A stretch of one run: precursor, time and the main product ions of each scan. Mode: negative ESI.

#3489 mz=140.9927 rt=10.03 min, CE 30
53.6236 (69), 58.5474 (74), 62.3638 (68), 64.8231 (79), 65.7785 (75), 71.8748 (100), 75.5862 (70), 80.6779 (61), 97.7162 (82), 99.2288 (68), 120.4668 (69)

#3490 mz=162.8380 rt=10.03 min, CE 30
62.9537 (2), 75.9905 (2), 92.9938 (2), 118.9918 (24), 142.1288 (2), 142.9926 (7), 162.8379 (100)

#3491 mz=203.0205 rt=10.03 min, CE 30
129.0195 (6), 130.0165 (19), 157.0151 (37), 158.0108 (100), 171.1022 (9), 182.9875 (5)

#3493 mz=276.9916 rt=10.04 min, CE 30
70.9629 (8), 130.0164 (34), 131.0123 (90), 144.0309 (14), 145.0284 (47), 146.0108 (5), 192.9898 (100), 212.9959 (16), 216.9903 (12), 219.0268 (3), 232.0471 (17), 233.0430 (17), 236.9968 (8), 257.0066 (5), 258.0453 (4), 259.0390 (5)

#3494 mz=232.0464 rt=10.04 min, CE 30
50.8946 (3), 59.0744 (3), 68.9942 (9), 90.9987 (3), 99.9243 (3), 101.0036 (9), 102.0036 (11), 102.9997 (5), 112.9848 (12), 115.9193 (4), 118.9918 (3), 125.0958 (7), 166.9917 (7), 169.0074 (6), 171.1024 (5), 182.0197 (3), 182.9855 (4), 187.8707 (4), 188.0222 (4), 190.9915 (8), 192.9898 (9), 204.9881 (6), 210.9992 (6), 212.9989 (7), 232.0474 (100)

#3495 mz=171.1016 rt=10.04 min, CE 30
55.0256 (2), 72.9366 (2), 76.0471 (2), 92.9947 (4), 102.9551 (2), 104.9944 (5), 106.9111 (3), 122.9294 (3), 126.8798 (11), 127.1105 (5), 130.9938 (4), 142.9910 (7), 171.1023 (100)

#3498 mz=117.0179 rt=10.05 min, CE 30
72.0619 (36), 73.0282 (100), 99.9243 (40)

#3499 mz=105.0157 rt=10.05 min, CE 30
66.7372 (92), 69.7306 (100), 84.4561 (89)

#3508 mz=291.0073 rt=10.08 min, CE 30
92.0668 (5), 116.1054 (4), 129.0198 (7), 130.0164 (31), 131.0122 (22), 145.0284 (9), 166.9917 (13), 186.9968 (100), 204.9908 (6), 207.0045 (50), 210.9818 (9), 218.0310 (7), 227.0145 (6), 230.9882 (11), 244.0292 (7), 245.0266 (7), 246.0631 (5), 250.9942 (8), 261.0396 (6), 262.0385 (7), 284.0283 (5), 291.0055 (5)

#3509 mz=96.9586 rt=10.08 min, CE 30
78.9574 (63), 79.9557 (4), 96.9584 (100)

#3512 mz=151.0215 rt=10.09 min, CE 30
92.9267 (5), 104.0196 (14), 105.0157 (100), 128.0798 (4), 131.0123 (15)

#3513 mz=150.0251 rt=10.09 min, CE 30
63.0348 (4), 104.0196 (70), 105.0158 (100), 130.0152 (12), 131.0123 (19)

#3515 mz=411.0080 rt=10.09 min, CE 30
353.0516 (60), 354.0482 (4), 375.0303 (100), 376.0314 (5)

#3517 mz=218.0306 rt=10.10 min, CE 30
86.0087 (2), 87.0051 (7), 112.9837 (1), 130.0152 (1), 131.0123 (1), 144.0313 (1), 145.0284 (1), 170.9857 (1), 172.0274 (3), 173.0249 (4), 178.9901 (2), 198.9983 (2), 200.0197 (2), 201.0158 (1), 218.0310 (100)

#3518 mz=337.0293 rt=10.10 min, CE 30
101.0459 (7), 166.9917 (10), 173.0010 (9), 176.9948 (9), 186.9994 (13), 193.0073 (41), 204.9881 (29), 213.0134 (52), 224.9971 (9), 232.9859 (100), 233.9873 (9), 252.9899 (26), 272.9963 (10), 276.9926 (10), 301.7966 (8)

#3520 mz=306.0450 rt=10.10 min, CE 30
130.0166 (12), 131.0120 (26), 133.0076 (3), 154.9915 (7), 160.9990 (3), 173.0269 (13), 174.0240 (96), 175.0191 (100), 181.0084 (9), 182.9855 (4), 192.9898 (5), 201.0131 (7), 202.9929 (4), 204.9908 (3), 217.0359 (3), 218.0310 (4), 220.9829 (9), 244.0292 (13), 245.0230 (7), 256.9519 (3), 261.0436 (5), 262.0396 (18), 263.0352 (7), 287.0380 (23), 288.0333 (63), 289.0315 (20), 306.0430 (4)

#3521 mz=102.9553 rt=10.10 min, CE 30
52.8619 (57), 59.0124 (100), 69.7102 (71)

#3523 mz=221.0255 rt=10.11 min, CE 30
72.0903 (6), 89.0033 (18), 92.9938 (7), 113.0008 (8), 126.8797 (4), 130.0166 (6), 131.0123 (17), 137.0004 (18), 145.0284 (5), 150.9999 (4), 154.9915 (18), 157.0077 (5), 160.9835 (6), 174.0243 (38), 175.0192 (100), 176.0184 (10), 177.8444 (6), 180.9922 (7), 184.8783 (8), 185.8745 (20), 190.0188 (5), 191.0140 (4), 200.9969 (10), 221.0235 (36)

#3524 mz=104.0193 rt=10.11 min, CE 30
54.3877 (58), 56.1059 (58), 59.7139 (56), 71.7657 (100), 76.7425 (55), 84.0571 (60)

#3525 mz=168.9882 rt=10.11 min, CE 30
57.0300 (6), 58.0567 (7), 59.0572 (7), 68.9942 (7), 87.9167 (6), 125.0600 (10), 128.9948 (10), 132.1057 (6), 134.8644 (7), 149.0013 (12), 168.9887 (100)

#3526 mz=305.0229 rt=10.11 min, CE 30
130.0167 (17), 131.0123 (13), 154.9915 (15), 161.0029 (3), 173.0270 (42), 174.0242 (100), 175.0193 (49), 181.0078 (19), 192.9898 (7), 201.0134 (19), 204.9908 (4), 214.7492 (3), 216.9904 (5), 220.0604 (4), 220.9827 (22), 224.9971 (7), 240.9881 (4), 243.0307 (9), 244.0292 (8), 244.9830 (7), 261.0426 (15), 262.0385 (12), 264.9923 (7), 286.0411 (13), 287.0387 (59), 288.0331 (44)

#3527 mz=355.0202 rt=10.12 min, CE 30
79.9554 (53), 80.9638 (19), 81.9520 (10), 93.0330 (100), 94.0368 (27), 195.0454 (14), 196.0490 (17), 210.9993 (14), 231.0043 (18), 272.0787 (9), 273.0911 (16), 274.0951 (35), 290.0892 (19)

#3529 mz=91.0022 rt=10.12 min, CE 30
52.0590 (46), 61.2140 (63), 61.6083 (52), 71.8581 (100), 84.6065 (53)

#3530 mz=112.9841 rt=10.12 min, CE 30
68.9942 (100), 112.9848 (5)

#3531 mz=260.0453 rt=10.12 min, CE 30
128.0231 (5), 129.0198 (59), 130.0166 (100), 131.0122 (27), 145.0499 (5), 154.9913 (5), 174.9969 (4), 216.0382 (10), 217.0327 (25), 218.0311 (10), 220.9840 (4), 242.0347 (8), 243.0307 (11), 260.0457 (8)

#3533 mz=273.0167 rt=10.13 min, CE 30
58.0324 (11), 59.0129 (11), 62.9873 (10), 92.9947 (15), 129.0198 (39), 130.0152 (19), 143.0348 (27), 144.0313 (12), 166.9917 (12), 169.0075 (100), 180.9876 (26), 189.0141 (56), 192.9899 (30), 204.9908 (24), 205.2026 (11), 208.9846 (16), 212.9989 (29), 232.9850 (72), 252.9899 (47)

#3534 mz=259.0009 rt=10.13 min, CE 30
83.0487 (10), 101.0594 (6), 127.0385 (6), 128.0232 (23), 129.0196 (99), 130.0164 (100), 131.0123 (6), 145.0497 (43), 150.0662 (4), 154.9913 (30), 155.9938 (4), 170.9878 (5), 174.9971 (55), 192.9898 (8), 195.0043 (12), 199.0010 (10), 207.0100 (4), 214.0584 (9), 215.0420 (4), 216.0380 (32), 217.0354 (20), 218.8639 (4), 219.0053 (10), 238.9922 (10), 242.0356 (21)

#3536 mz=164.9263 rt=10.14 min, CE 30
136.9314 (100), 145.0268 (12)

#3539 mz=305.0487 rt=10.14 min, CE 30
129.0198 (5), 130.0167 (15), 131.0123 (11), 154.9916 (15), 161.0010 (3), 173.0270 (49), 174.0241 (100), 175.0191 (43), 181.0083 (18), 192.9873 (7), 197.0031 (3), 201.0127 (16), 204.9908 (5), 216.9904 (6), 218.0310 (3), 220.9825 (23), 224.9971 (9), 240.9917 (4), 243.0307 (9), 244.0292 (9), 244.9831 (15), 261.0436 (9), 262.0385 (11), 264.9923 (10), 284.9978 (4), 286.0411 (13), 287.0393 (50), 288.0340 (40)

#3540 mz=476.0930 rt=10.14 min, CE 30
58.9948 (5), 102.9848 (4), 123.9819 (4), 145.9910 (29), 167.9724 (100), 189.0264 (3), 217.0965 (3), 223.0159 (4), 229.1344 (14), 267.0086 (3), 298.1549 (4), 398.1157 (7)

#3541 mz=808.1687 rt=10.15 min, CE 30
224.1034 (5), 229.1347 (5), 353.0515 (100), 354.0546 (7)

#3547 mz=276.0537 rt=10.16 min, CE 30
92.9947 (4), 112.9848 (3), 129.0198 (11), 130.0153 (67), 131.0123 (100), 143.0348 (3), 144.0316 (34), 145.0286 (48), 192.9873 (65), 212.9962 (18), 214.9942 (4), 216.9904 (8), 218.0310 (4), 231.0482 (6), 232.0473 (28), 233.0430 (11), 236.9968 (4), 244.0256 (6), 257.0457 (5), 258.0414 (8), 276.0549 (10)

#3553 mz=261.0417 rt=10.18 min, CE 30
129.0197 (25), 130.0166 (100), 131.0122 (59), 217.0356 (19), 218.0307 (25), 219.0262 (4), 243.0302 (9), 244.0289 (8), 261.0430 (9)

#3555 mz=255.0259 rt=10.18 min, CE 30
55.9706 (12), 70.9448 (11), 81.0622 (12), 87.0074 (14), 95.9904 (12), 126.8526 (13), 142.9910 (16), 151.0168 (86), 152.9959 (14), 166.9917 (16), 170.9857 (82), 174.9995 (20), 186.9994 (15), 190.9940 (30), 194.9862 (50), 206.9846 (17), 211.1330 (17), 214.9940 (100), 218.8271 (13), 234.9989 (32), 237.1145 (14)

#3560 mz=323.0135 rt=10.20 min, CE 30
78.9574 (13), 127.0858 (57), 152.8667 (6), 178.9927 (16), 192.9899 (19), 198.9979 (100), 204.9547 (6), 214.9942 (11), 219.0048 (79), 222.9812 (9), 239.0098 (23), 242.9876 (21), 245.1285 (19), 262.9947 (16), 282.9824 (10)

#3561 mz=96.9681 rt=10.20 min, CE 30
78.9574 (100), 79.9557 (7)

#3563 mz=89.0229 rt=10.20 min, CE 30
60.9915 (12), 72.9343 (9), 78.9920 (8), 80.0636 (8), 89.0233 (100)

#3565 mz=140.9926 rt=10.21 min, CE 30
60.0391 (58), 71.8760 (100), 75.2031 (53), 128.4532 (53)

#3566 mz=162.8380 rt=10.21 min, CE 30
68.0586 (2), 75.0759 (2), 92.9947 (5), 118.9907 (27), 142.9928 (8), 162.8379 (100)

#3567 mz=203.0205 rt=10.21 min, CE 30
129.0197 (6), 130.0166 (18), 157.0151 (31), 158.0108 (100), 171.1022 (5), 174.0226 (3), 182.9881 (6)

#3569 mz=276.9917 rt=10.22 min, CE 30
70.9640 (7), 130.0166 (26), 131.0122 (87), 144.0312 (13), 145.0283 (37), 146.0108 (5), 162.9977 (3), 192.9897 (100), 212.9958 (21), 216.9909 (13), 232.0476 (14), 233.0424 (16), 236.9968 (9), 257.0027 (8), 259.0390 (4)

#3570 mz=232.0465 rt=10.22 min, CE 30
59.0124 (4), 68.9942 (7), 87.0051 (4), 99.9253 (4), 101.0036 (9), 102.0038 (12), 102.9997 (4), 112.9837 (13), 116.9945 (6), 131.0123 (2), 164.9957 (3), 166.9917 (5), 180.1223 (3), 182.9855 (3), 187.8707 (3), 188.0222 (2), 190.9915 (7), 192.9898 (7), 210.9992 (5), 212.9959 (6), 232.0474 (100)

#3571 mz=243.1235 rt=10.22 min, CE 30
72.9402 (3), 99.0069 (20), 116.9945 (5), 128.9962 (4), 146.9592 (10), 174.9553 (16), 181.1219 (15), 182.9855 (10), 194.9862 (4), 199.1342 (11), 202.9929 (9), 207.1022 (13), 223.0002 (7), 225.1125 (100), 226.1152 (11), 243.1241 (80)

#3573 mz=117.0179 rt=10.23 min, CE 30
58.8969 (19), 61.9598 (18), 72.0636 (39), 73.0277 (100), 99.9243 (48)

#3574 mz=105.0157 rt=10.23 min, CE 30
70.8819 (100), 77.4126 (28), 87.5931 (30), 89.4358 (30), 92.0074 (29), 100.3883 (30), 103.1764 (32), 105.0179 (32)

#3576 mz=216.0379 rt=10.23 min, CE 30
59.0124 (3), 72.9372 (3), 86.0085 (8), 87.0051 (5), 129.0198 (3), 130.0152 (3), 131.0123 (3), 152.9959 (4), 166.9917 (3), 171.0302 (4), 171.9804 (3), 176.9948 (7), 194.9862 (5), 197.0031 (7), 199.0223 (7), 216.0384 (100)

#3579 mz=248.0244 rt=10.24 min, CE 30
68.9942 (7), 103.0007 (8), 112.9848 (14), 116.9945 (7), 130.0152 (14), 131.0121 (21), 156.9909 (7), 173.0269 (14), 174.0241 (55), 175.0195 (41), 176.9971 (18), 178.9904 (8), 180.9899 (7), 188.9969 (13), 198.9983 (10), 201.0212 (17), 202.0196 (73), 203.0143 (53), 206.9874 (18), 209.0046 (9), 217.0359 (19), 218.0308 (100), 219.0269 (46), 220.0295 (8), 221.0266 (7), 226.9927 (19), 228.9901 (19), 231.0482 (6)

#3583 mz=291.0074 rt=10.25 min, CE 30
130.0162 (22), 131.0124 (21), 145.0284 (13), 166.9917 (9), 186.9969 (100), 202.9929 (4), 204.9908 (5), 207.0047 (47), 210.9992 (7), 217.0328 (5), 218.0310 (9), 227.0112 (7), 230.9882 (10), 243.0307 (5), 244.0292 (6), 245.0230 (5), 250.9942 (8), 261.0396 (4), 262.0385 (5), 266.1664 (4), 270.9796 (7)

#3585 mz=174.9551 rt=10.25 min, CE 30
118.9644 (7), 146.9607 (100), 154.9914 (7), 160.9755 (5), 174.9554 (13)

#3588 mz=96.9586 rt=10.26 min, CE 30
78.9574 (58), 79.9558 (5), 96.9584 (100)

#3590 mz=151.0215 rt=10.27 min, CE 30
83.0602 (4), 85.0645 (4), 89.9935 (4), 92.9267 (6), 104.0196 (12), 105.0157 (100), 106.9562 (4), 111.0041 (5), 122.9501 (7), 130.9924 (13), 136.0156 (4)

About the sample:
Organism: Homo sapiens
Instrument: Agilent 6545 QTOF
Preparation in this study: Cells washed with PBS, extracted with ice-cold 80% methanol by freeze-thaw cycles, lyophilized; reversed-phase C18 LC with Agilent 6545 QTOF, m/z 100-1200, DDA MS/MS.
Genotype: KDM2B knockdown (shKDM2B)
Strain: MDA-MB-231
Extract: 80% methanol
Material: breast cancer cells
This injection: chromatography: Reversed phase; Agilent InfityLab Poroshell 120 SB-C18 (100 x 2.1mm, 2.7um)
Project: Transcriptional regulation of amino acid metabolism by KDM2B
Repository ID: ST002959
